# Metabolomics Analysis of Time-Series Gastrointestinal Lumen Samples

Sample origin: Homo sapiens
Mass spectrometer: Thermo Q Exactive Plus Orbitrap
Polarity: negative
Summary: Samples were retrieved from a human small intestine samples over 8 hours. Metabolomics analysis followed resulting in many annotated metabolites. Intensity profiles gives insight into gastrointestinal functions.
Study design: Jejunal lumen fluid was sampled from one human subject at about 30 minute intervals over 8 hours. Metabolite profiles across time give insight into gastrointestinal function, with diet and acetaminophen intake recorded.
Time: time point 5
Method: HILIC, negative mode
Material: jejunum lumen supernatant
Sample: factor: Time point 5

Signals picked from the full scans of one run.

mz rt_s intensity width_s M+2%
115.069 308 1.6e6 4 -
83.012 308 9.5e5 8 -
89.023 310 4.7e6 10 -
189.003 310 4.3e6 5 -
117.018 310 3.2e6 5 1
161.008 310 1.3e6 5 -
379.014 310 1.1e6 4 -
112.986 313 2.2e6 13 -
496.272 313 1.2e6 3 -
498.288 314 1.0e6 4 5
142.997 316 6.8e6 2 -
71.012 316 1.2e6 2 -
85.028 317 1.3e6 5 -
142.997 317 6.1e6 3 -
129.018 317 4.0e6 3 -
132.866 317 1.2e6 3 -
85.028 318 1.1e6 9 -
71.012 318 1.0e6 5 -
295.029 319 4.6e6 5 2
103.002 319 3.7e6 4 -
512.267 319 2.2e6 3 5
277.019 319 9.0e5 5 -
129.018 321 3.2e6 3 -
142.997 322 6.8e6 3 -
194.102 322 1.7e6 4 -
279.035 324 2.5e6 5 2
87.007 324 2.2e6 6 -
103.002 324 2.4e6 4 -
228.992 325 3.0e6 4 -
195.086 326 9.6e6 4 1
241.092 326 1.4e6 4 -
498.288 328 9.5e7 3 4
124.572 328 1.0e6 2 -
501.287 328 9.8e5 3 2
142.997 328 1.4e6 2 -
129.018 329 1.5e6 3 -
165.075 329 1.2e6 6 -
226.995 330 6.9e6 3 32
142.997 330 2.3e6 2 -
99.007 330 2.1e6 3 -
